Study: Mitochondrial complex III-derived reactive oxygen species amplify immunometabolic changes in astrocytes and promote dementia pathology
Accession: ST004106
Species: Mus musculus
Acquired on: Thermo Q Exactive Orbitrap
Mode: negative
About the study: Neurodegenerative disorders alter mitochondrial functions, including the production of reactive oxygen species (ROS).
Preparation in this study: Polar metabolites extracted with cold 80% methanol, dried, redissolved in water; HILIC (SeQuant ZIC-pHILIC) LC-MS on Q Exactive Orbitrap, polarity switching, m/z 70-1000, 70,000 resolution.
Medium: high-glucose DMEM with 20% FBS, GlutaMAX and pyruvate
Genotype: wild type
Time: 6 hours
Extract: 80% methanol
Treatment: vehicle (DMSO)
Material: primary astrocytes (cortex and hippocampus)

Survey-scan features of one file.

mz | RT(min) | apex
105.019 | 5.06 | 6.5e4
169.992 | 5.08 | 3.8e4
242.013 | 5.08 | 3.4e4
126.002 | 5.08 | 3.4e4
188.093 | 5.15 | 7.5e4
149.028 | 5.17 | 4.2e4
122.033 | 5.21 | 4.0e4
249.063 | 5.26 | 1.5e5
236.009 | 5.28 | 7.1e4
263.028 | 5.28 | 5.4e4
134.061 | 5.30 | 6.4e4
260.054 | 5.32 | 9.3e4
200.033 | 5.32 | 3.8e4
320.062 | 5.32 | 3.7e4
188.035 | 5.43 | 8.5e4
341.019 | 5.43 | 3.4e4
174.023 | 5.45 | 8.5e4
155.002 | 5.48 | 4.3e5
116.972 | 5.50 | 2.7e5
258.984 | 5.50 | 7.8e4
112.922 | 5.50 | 5.6e4
153.981 | 5.50 | 3.5e4
234.080 | 5.59 | 2.7e5
194.046 | 5.65 | 5.0e4
186.113 | 5.67 | 4.4e4
146.028 | 5.67 | 3.4e4
202.051 | 5.74 | 4.5e5
201.035 | 5.74 | 5.1e4
340.987 | 5.76 | 4.4e4
113.049 | 5.76 | 3.3e4
117.056 | 5.78 | 4.1e5
201.016 | 5.78 | 5.2e4
121.052 | 5.78 | 3.4e4
328.151 | 5.80 | 5.0e4
176.039 | 5.84 | 8.4e4
195.114 | 5.84 | 7.9e4
260.981 | 5.84 | 3.6e4
203.002 | 5.89 | 4.3e4
147.066 | 5.91 | 1.4e5
208.065 | 5.91 | 7.2e4
141.012 | 5.91 | 3.4e4
286.003 | 5.97 | 3.4e4
148.061 | 5.99 | 7.7e4
133.992 | 6.02 | 2.6e5
279.039 | 6.04 | 1.5e5
306.058 | 6.04 | 7.0e4
243.062 | 6.06 | 4.5e5
301.026 | 6.06 | 1.1e5
383.029 | 6.06 | 7.7e4
303.083 | 6.06 | 6.3e4
201.016 | 6.08 | 6.2e4
269.013 | 6.08 | 4.7e4
141.012 | 6.08 | 3.4e4
143.991 | 6.10 | 1.0e5
227.997 | 6.10 | 4.2e4
144.103 | 6.12 | 7.8e4
177.022 | 6.15 | 1.7e5
121.052 | 6.15 | 4.0e4
225.098 | 6.17 | 8.7e4
212.002 | 6.17 | 6.4e4
127.001 | 6.19 | 1.9e5
245.078 | 6.19 | 1.6e5
151.061 | 6.19 | 6.6e4
305.099 | 6.19 | 5.4e4
161.082 | 6.21 | 2.9e5
165.077 | 6.21 | 2.0e5
514.672 | 6.21 | 1.1e5
531.004 | 6.21 | 6.1e4
281.054 | 6.21 | 5.7e4
107.036 | 6.23 | 5.3e4
141.011 | 6.23 | 3.7e4
500.657 | 6.25 | 4.6e4
146.908 | 6.25 | 3.3e4
501.665 | 6.30 | 5.9e4
243.160 | 6.30 | 3.2e4
217.034 | 6.34 | 1.4e5
465.033 | 6.34 | 6.8e4
192.990 | 6.34 | 6.5e4
277.043 | 6.34 | 4.9e4
359.046 | 6.36 | 9.1e4
220.009 | 6.36 | 6.7e4
217.021 | 6.36 | 6.0e4
299.002 | 6.36 | 5.4e4
299.037 | 6.36 | 3.6e4
381.027 | 6.36 | 3.3e4
365.031 | 6.38 | 3.1e5
305.023 | 6.38 | 3.7e4
447.034 | 6.40 | 1.0e5
591.013 | 6.40 | 6.5e4
222.044 | 6.40 | 4.0e4
426.042 | 6.43 | 7.4e4
381.005 | 6.43 | 5.2e4
303.023 | 6.43 | 3.5e4
318.994 | 6.45 | 4.2e4
344.038 | 6.47 | 1.4e5
345.034 | 6.47 | 1.2e5
507.043 | 6.47 | 8.0e4
201.035 | 6.47 | 6.4e4
427.036 | 6.47 | 5.7e4
593.011 | 6.47 | 3.4e4
425.040 | 6.49 | 2.0e5
284.030 | 6.49 | 1.4e5
379.004 | 6.49 | 7.4e4
485.048 | 6.49 | 4.0e4
143.915 | 6.49 | 3.7e4
242.013 | 6.51 | 8.6e4
204.066 | 6.53 | 2.1e5
201.016 | 6.53 | 7.6e4
226.083 | 6.53 | 5.2e4
357.061 | 6.55 | 1.4e5
178.027 | 6.55 | 4.9e4
147.045 | 6.57 | 3.0e5
162.023 | 6.57 | 2.8e5
220.065 | 6.57 | 6.7e4
274.036 | 6.57 | 5.7e4
274.024 | 6.57 | 3.6e4
145.098 | 6.57 | 3.2e4
530.098 | 6.60 | 8.9e4
552.092 | 6.60 | 4.7e4
277.011 | 6.60 | 4.1e4
612.100 | 6.62 | 4.4e4
532.095 | 6.62 | 3.6e4
121.052 | 6.62 | 3.4e4
470.089 | 6.64 | 1.6e5
188.092 | 6.64 | 5.9e4
531.100 | 6.64 | 5.1e4
211.061 | 6.64 | 4.0e4
385.074 | 6.64 | 3.7e4
193.033 | 6.64 | 3.6e4
309.084 | 6.64 | 3.4e4
122.025 | 6.66 | 2.8e5
156.912 | 6.66 | 2.6e5
158.046 | 6.66 | 2.3e5
448.095 | 6.66 | 2.0e5
158.910 | 6.66 | 1.3e5
227.997 | 6.66 | 1.1e5
635.155 | 6.66 | 9.4e4
164.126 | 6.66 | 7.3e4
112.922 | 6.66 | 6.5e4
239.140 | 6.66 | 6.0e4
255.029 | 6.66 | 5.4e4
160.907 | 6.66 | 3.4e4
249.049 | 6.68 | 2.3e5
105.019 | 6.68 | 9.1e4
282.038 | 6.68 | 6.6e4
164.058 | 6.68 | 5.7e4
107.050 | 6.70 | 2.6e5
493.144 | 6.70 | 1.8e5
553.152 | 6.70 | 1.2e5
186.041 | 6.70 | 1.0e5
328.077 | 6.70 | 6.6e4
261.038 | 6.70 | 6.2e4
740.213 | 6.70 | 6.0e4
286.067 | 6.70 | 4.9e4
471.091 | 6.70 | 4.7e4
253.092 | 6.70 | 4.7e4
72.009 | 6.70 | 4.5e4
717.158 | 6.70 | 4.3e4
659.212 | 6.70 | 3.4e4
486.063 | 6.70 | 3.3e4
351.132 | 6.72 | 2.8e5
165.069 | 6.72 | 2.4e5
575.146 | 6.72 | 8.0e4
224.027 | 6.72 | 7.4e4
260.059 | 6.72 | 6.4e4
292.067 | 6.72 | 5.9e4
426.104 | 6.72 | 5.3e4
262.048 | 6.72 | 5.2e4
404.060 | 6.72 | 4.5e4
555.151 | 6.72 | 4.5e4
822.215 | 6.72 | 4.0e4
122.025 | 6.74 | 2.9e5
222.030 | 6.74 | 2.3e5
201.035 | 6.74 | 7.1e4
658.210 | 6.74 | 4.9e4
309.057 | 6.74 | 3.8e4
217.108 | 6.76 | 6.4e4
554.154 | 6.76 | 5.4e4
252.087 | 6.76 | 3.3e4
416.081 | 6.78 | 5.0e4
636.157 | 6.78 | 4.8e4
364.042 | 6.78 | 4.3e4
75.009 | 6.80 | 2.4e5
222.077 | 6.80 | 1.1e5
164.083 | 6.80 | 7.0e4
267.090 | 6.82 | 1.3e5
334.078 | 6.82 | 1.0e5
379.143 | 6.82 | 6.2e4
274.069 | 6.82 | 4.9e4
311.023 | 6.84 | 9.3e4
87.011 | 6.84 | 8.7e4
87.006 | 6.84 | 7.7e4
371.032 | 6.84 | 5.9e4
519.168 | 6.84 | 5.3e4
601.171 | 6.84 | 4.9e4
170.997 | 6.84 | 4.7e4
181.017 | 6.84 | 3.3e4
229.020 | 6.86 | 4.3e5
317.148 | 6.86 | 1.3e5
377.156 | 6.86 | 1.2e5
